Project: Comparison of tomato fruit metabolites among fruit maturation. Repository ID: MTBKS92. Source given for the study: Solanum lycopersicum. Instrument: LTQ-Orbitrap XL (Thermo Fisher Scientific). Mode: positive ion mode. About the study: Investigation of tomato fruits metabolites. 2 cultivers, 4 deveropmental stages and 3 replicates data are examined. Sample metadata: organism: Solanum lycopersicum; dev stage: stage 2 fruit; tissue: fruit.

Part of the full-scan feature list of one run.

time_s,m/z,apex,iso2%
613,360.129,3.7e4,-
613,355.127,3.5e4,-
613,190.038,3.5e4,-
613,577.795,3.3e4,-
614,400.160,9.3e4,-
614,226.547,5.8e4,-
614,403.160,4.1e4,-
614,774.282,3.8e4,-
614,190.079,3.3e4,-
616,295.102,1.9e5,-
616,199.294,7.0e4,-
616,325.113,5.8e4,-
616,439.055,5.7e4,-
616,455.027,5.2e4,-
616,577.815,4.9e4,-
616,259.081,4.3e4,-
616,577.767,4.2e4,-
616,322.186,3.8e4,-
617,160.133,4.4e4,-
617,190.053,4.0e4,-
617,190.057,3.9e4,-
617,190.068,3.9e4,-
617,577.945,3.6e4,-
619,145.028,9.3e4,-
619,327.091,8.0e4,-
619,577.989,6.5e4,-
619,731.180,5.9e4,-
619,190.050,4.0e4,-
619,578.023,3.8e4,-
620,377.084,1.3e5,-
620,355.111,1.0e5,-
620,355.092,8.6e4,-
620,355.119,7.0e4,-
620,425.066,6.0e4,-
620,225.528,5.9e4,-
620,217.542,5.8e4,-
620,355.129,4.5e4,-
620,393.058,4.3e4,-
620,578.056,4.1e4,-
620,355.074,3.9e4,-
620,163.035,3.7e4,-
620,344.228,3.4e4,-
620,199.286,3.3e4,-
622,355.114,9.3e4,-
622,355.089,9.0e4,-
622,374.076,6.8e4,-
622,327.096,4.5e4,-
622,578.010,3.9e4,-
623,241.107,8.2e4,-
623,577.859,4.5e4,-
623,334.140,4.2e4,-
623,577.822,3.6e4,-
623,577.913,3.3e4,-
625,577.804,3.4e4,-
625,335.134,3.2e4,-
628,282.097,1.1e5,-
628,577.650,4.1e4,-
628,376.160,4.0e4,-
630,248.113,3.3e4,-
632,143.107,3.6e4,-
634,406.207,1.7e5,-
634,235.184,5.8e4,-
634,235.186,3.3e4,-
636,354.176,1.6e5,-
636,122.096,1.0e5,-
636,175.097,9.1e4,-
636,607.235,8.8e4,-
636,327.080,5.1e4,-
636,213.149,4.1e4,-
638,157.086,7.0e4,-
638,327.087,6.5e4,-
638,187.097,5.4e4,-
638,522.218,3.4e4,-
640,295.165,5.1e4,-
641,434.202,4.5e4,-
643,199.292,7.4e4,-
645,549.254,3.2e4,-
647,374.145,9.5e4,-
647,327.075,3.6e4,-
649,276.217,4.9e4,-
649,197.081,4.6e4,-
649,262.165,4.5e4,-
649,577.701,3.3e4,-
651,406.171,6.1e4,-
651,227.091,4.5e4,-
653,577.893,3.4e4,-
655,327.084,5.7e4,-
655,237.187,3.3e4,-
657,389.155,2.0e5,-
657,464.213,1.7e5,-
658,210.076,1.3e5,-
658,120.081,5.4e4,-
658,457.112,4.5e4,-
658,502.239,4.4e4,-
658,285.133,3.6e4,-
660,445.182,2.1e5,-
660,362.181,8.4e4,-
660,428.155,6.0e4,-
660,327.089,5.0e4,-
662,290.160,4.0e4,-
662,577.992,3.5e4,-
664,187.123,3.5e4,-
666,327.078,6.5e4,-
666,577.828,3.9e4,-
666,199.284,3.6e4,-
668,404.155,1.5e5,-
668,207.065,1.0e5,-
668,199.288,7.8e4,-
670,177.055,1.6e5,-
672,145.050,2.4e5,-
672,160.141,2.1e5,-
672,357.118,1.5e5,-
672,432.259,6.3e4,-
673,225.149,1.9e5,-
673,207.138,1.8e5,-
673,203.223,1.6e5,-
673,151.112,1.3e5,-
673,374.145,7.9e4,-
673,404.228,7.0e4,-
673,327.071,6.2e4,-
673,129.139,5.8e4,-
673,379.100,3.5e4,-
675,199.282,4.4e4,-
675,578.070,4.1e4,-
675,199.280,3.9e4,-
675,577.948,3.5e4,-
677,327.064,6.3e4,-
677,577.709,4.7e4,-
677,121.101,3.5e4,-
679,372.129,1.8e5,-
679,394.243,9.2e4,-
679,232.191,4.0e4,-
681,163.039,2.1e5,-
681,400.218,1.6e5,-
681,178.175,5.8e4,-
681,577.863,4.5e4,-
681,577.877,4.4e4,-
681,163.075,4.4e4,-
683,327.053,5.3e4,-
683,161.149,3.6e4,-
685,434.238,1.0e5,-
685,411.162,6.5e4,-
685,169.662,5.2e4,-
685,214.067,3.2e4,-
687,209.117,1.3e5,-
687,191.107,7.6e4,-
687,443.100,3.3e4,-
689,577.792,3.2e4,-
690,464.213,1.5e5,-
692,307.165,2.1e5,5
692,684.235,1.6e5,-
692,474.176,5.3e4,-
694,246.170,5.0e4,-
694,213.112,4.7e4,-
694,408.223,3.4e4,-
694,577.983,3.3e4,-
696,235.176,4.0e4,-
696,577.780,3.8e4,-
698,293.117,5.6e4,-
698,327.062,5.1e4,-
698,423.179,4.2e4,-
698,123.117,4.0e4,-
698,225.112,3.7e4,-
698,578.000,3.6e4,-
700,207.138,1.6e5,-
700,404.228,1.5e5,-
700,387.201,9.7e4,-
700,369.191,5.2e4,-
700,191.085,5.2e4,-
700,321.148,3.9e4,-
702,276.217,9.7e4,-
702,290.150,7.1e4,-
704,145.050,2.3e5,-
704,577.964,3.7e4,-
704,577.827,3.2e4,-
706,230.175,4.0e4,-
706,356.191,4.0e4,-
707,578.015,3.9e4,-
707,577.916,3.4e4,-
711,905.256,5.4e4,-
711,577.939,3.2e4,-
715,327.089,5.6e4,-
715,440.149,3.9e4,-
715,388.254,3.8e4,-
717,596.255,1.1e5,-
717,487.192,1.0e5,-
717,325.139,8.2e4,-
717,340.103,5.5e4,-
717,327.094,5.0e4,-
719,504.219,3.4e4,-
721,199.286,7.0e4,-
721,578.185,3.3e4,-
722,225.076,5.7e4,-
724,199.287,6.7e4,-
726,252.087,1.6e5,-
726,339.107,6.7e4,-
726,177.055,6.4e4,-
726,320.243,5.9e4,-
726,206.081,5.0e4,-
726,357.118,4.7e4,-
726,578.122,3.9e4,-
726,125.096,3.8e4,-
728,274.201,7.6e4,-
728,327.068,5.6e4,-
728,578.203,3.2e4,-
730,361.149,1.4e5,-
730,199.096,5.0e4,-
730,181.086,3.2e4,-
734,578.060,4.3e4,-
734,235.175,3.2e4,-
737,202.123,1.2e5,-
737,291.182,3.7e4,-
737,578.002,3.4e4,-
739,773.214,6.3e4,-
741,413.207,5.0e4,-
741,391.196,3.7e4,-
741,577.992,3.4e4,-
743,229.143,1.9e5,-
743,536.197,1.6e5,-
743,408.223,1.5e5,-
743,336.155,1.1e5,-
743,205.143,6.0e4,-
743,384.223,5.6e4,-
743,527.286,5.0e4,-
743,578.143,3.6e4,-
744,211.133,9.1e4,-
744,596.219,3.6e4,-
744,190.051,3.3e4,-
744,190.056,3.2e4,-
746,577.984,4.3e4,-
748,484.200,6.2e4,-
748,327.093,4.7e4,-
748,577.919,3.9e4,-
748,577.955,3.5e4,-
748,577.874,3.5e4,-
750,464.176,5.4e4,-
755,152.071,4.1e4,-
755,577.643,3.6e4,-
757,201.112,8.2e4,-
757,525.218,7.3e4,-
757,363.165,5.7e4,-
757,188.128,5.2e4,-
757,547.200,3.7e4,-
757,556.239,3.3e4,-
759,675.320,8.8e4,-
759,327.077,5.9e4,-
759,170.118,4.7e4,-
759,503.224,4.2e4,-
761,411.113,5.7e4,-
761,327.088,4.7e4,-
761,577.790,3.4e4,-
763,295.102,5.8e4,-
763,577.803,4.3e4,-
763,285.133,4.1e4,-
765,235.184,6.4e4,-
765,462.233,4.5e4,-
767,577.908,5.0e4,-
767,577.938,3.6e4,-
767,391.196,3.4e4,-
768,235.176,5.0e4,-
768,577.864,3.9e4,-
770,199.281,6.9e4,-
772,147.044,1.6e5,-
774,561.193,4.8e4,-
774,578.131,4.0e4,-
774,236.092,3.4e4,-
776,282.097,1.1e5,-
776,578.147,3.9e4,-
778,172.133,7.0e4,-
778,475.211,4.2e4,-
778,225.112,4.0e4,-
778,578.100,3.6e4,-
778,387.165,3.4e4,-
780,207.102,8.5e4,-
780,207.065,4.7e4,-
780,577.973,4.2e4,-
780,369.118,3.3e4,-
785,452.249,1.2e5,-
785,290.196,9.2e4,-
785,177.055,5.8e4,-
785,187.126,5.6e4,-
785,357.118,4.7e4,-
785,362.145,3.7e4,-
785,418.207,3.5e4,-
787,693.235,1.6e5,-
787,264.147,8.7e4,-
787,412.218,8.5e4,-
787,577.985,4.1e4,-
789,199.284,5.6e4,-
789,327.089,4.3e4,-
793,327.101,5.7e4,-
797,492.186,1.8e5,-
797,577.964,3.4e4,-
799,327.094,5.2e4,-
801,432.280,4.7e4,-
801,578.108,3.6e4,-
801,578.156,3.2e4,-
803,327.082,5.0e4,-
804,179.107,4.3e4,-
804,577.972,4.0e4,-
808,321.192,1.4e5,-
808,232.191,1.2e5,-
808,153.127,4.9e4,-
808,459.216,4.3e4,-
808,419.191,3.8e4,-
808,578.165,3.5e4,-
808,578.061,3.3e4,-
808,294.191,3.2e4,-
810,240.159,2.1e5,-
810,327.073,3.7e4,-
810,578.079,3.5e4,-
812,578.020,3.6e4,-
812,578.131,3.3e4,-
814,197.081,3.6e4,-
814,578.208,3.5e4,-
816,578.038,4.4e4,-
818,199.275,3.2e4,-
819,578.050,4.9e4,-
821,327.084,5.6e4,-
823,577.921,3.3e4,-
825,327.093,4.1e4,-
833,327.077,4.4e4,-
833,578.170,4.3e4,-
833,199.276,4.0e4,-
833,353.166,3.6e4,-
835,350.217,3.9e4,-
835,207.065,3.5e4,-
837,135.117,1.2e5,-
837,153.127,9.6e4,-
837,333.191,4.6e4,-
837,315.180,3.8e4,-
837,473.202,3.5e4,-
837,578.065,3.4e4,-
839,374.145,2.0e5,-
839,387.201,9.3e4,-
839,492.186,9.0e4,-
839,225.148,6.3e4,-
839,304.175,5.4e4,-
839,327.086,5.2e4,-
839,107.086,4.9e4,-
839,577.897,3.7e4,-
841,199.278,7.1e4,-
841,474.176,6.9e4,-
841,235.185,5.0e4,-
841,207.138,4.2e4,-
841,327.079,3.6e4,-
841,404.228,3.2e4,-
843,578.117,3.2e4,-
844,327.098,6.0e4,-
844,578.256,3.3e4,-
846,207.102,8.8e4,-
846,615.241,6.1e4,-
846,165.091,3.5e4,-
846,577.994,3.4e4,-
848,225.112,1.4e5,-
848,430.255,8.1e4,-
848,335.184,5.8e4,-
848,235.176,5.0e4,-
848,577.908,3.3e4,-
850,556.204,3.8e4,-
852,480.169,7.8e4,-
852,369.118,7.8e4,-
852,177.055,4.1e4,-
858,682.255,2.0e5,-
858,582.276,5.4e4,-
858,578.160,5.1e4,-
858,327.081,4.1e4,-
858,473.202,3.6e4,-
858,364.197,3.5e4,-
860,700.281,8.6e4,-
860,490.228,4.1e4,-
860,189.127,3.2e4,-
861,199.279,6.6e4,-
861,578.049,4.1e4,-
863,473.213,1.2e5,-
863,456.186,1.1e5,-
865,629.257,6.5e4,-
865,578.072,3.7e4,-
867,327.077,4.2e4,-
867,643.272,3.7e4,-
867,577.946,3.4e4,-
869,578.084,4.4e4,-
869,578.007,4.2e4,-
871,235.184,5.7e4,-
871,327.061,5.2e4,-
873,479.202,5.4e4,-
873,577.961,4.1e4,-
873,550.213,4.1e4,-
875,476.307,5.3e4,-
877,290.196,8.4e4,-
877,327.073,5.9e4,-
877,577.853,4.4e4,-
880,286.111,6.4e4,-
882,480.169,1.3e5,-
882,577.896,4.1e4,-
882,304.121,3.9e4,-
882,408.736,3.8e4,-
884,273.087,1.5e5,-
884,327.089,6.0e4,-
884,578.242,3.8e4,-
